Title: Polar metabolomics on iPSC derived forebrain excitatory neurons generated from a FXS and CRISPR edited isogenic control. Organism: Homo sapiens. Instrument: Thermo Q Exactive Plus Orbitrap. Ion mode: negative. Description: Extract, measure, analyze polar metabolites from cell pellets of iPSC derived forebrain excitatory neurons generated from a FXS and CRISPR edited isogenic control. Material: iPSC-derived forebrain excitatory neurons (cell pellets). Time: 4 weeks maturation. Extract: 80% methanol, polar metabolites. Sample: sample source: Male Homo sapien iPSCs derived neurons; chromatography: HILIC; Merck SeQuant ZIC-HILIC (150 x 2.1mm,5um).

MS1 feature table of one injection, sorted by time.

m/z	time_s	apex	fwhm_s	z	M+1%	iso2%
215.105	8	7.6e4	39	-	-	-
145.059	8	6.6e4	28	-	-	-
93.019	8	6.2e4	12	-	-	-
166.025	8	4.8e4	6	-	-	-
106.005	8	4.7e4	9	-	-	-
105.032	8	4.0e4	6	-	-	-
173.065	9	4.7e4	16	-	-	-
106.044	12	1.3e5	10	-	-	-
171.102	12	4.7e4	16	-	-	-
96.968	12	4.6e4	12	-	-	-
99.925	12	4.2e4	9	-	-	-
191.118	14	4.2e4	9	-	-	-
112.984	14	4.2e4	6	-	-	-
94.037	15	4.7e4	33	-	-	-
181.072	17	3.7e4	10	-	-	-
140.034	17	3.3e4	7	-	-	-
130.929	20	4.1e4	22	-	-	-
167.107	20	3.6e4	7	-	-	-
121.028	21	1.8e5	16	-	-	-
192.041	21	3.7e4	17	-	-	-
208.062	23	5.5e4	16	-	-	-
197.046	23	4.2e4	7	-	-	-
90.970	23	3.9e4	23	-	-	-
164.890	23	3.7e4	7	-	-	-
188.939	23	3.6e4	15	-	-	-
148.087	23	3.3e4	7	-	-	-
147.038	23	3.2e4	12	-	-	-
93.027	24	5.4e4	17	-	-	-
92.974	24	4.7e4	19	-	-	-
163.050	24	4.6e4	12	-	-	-
192.066	24	4.4e4	25	-	-	-
141.020	24	4.4e4	9	-	-	-
139.006	25	4.2e4	31	-	-	-
99.925	25	3.2e4	6	-	-	-
122.966	27	5.3e4	29	-	-	-
147.075	27	3.9e4	9	-	-	-
91.012	27	3.3e4	7	-	-	-
117.020	28	2.0e5	7	-	-	-
106.043	28	9.7e4	10	-	-	-
109.051	28	6.4e4	7	-	-	-
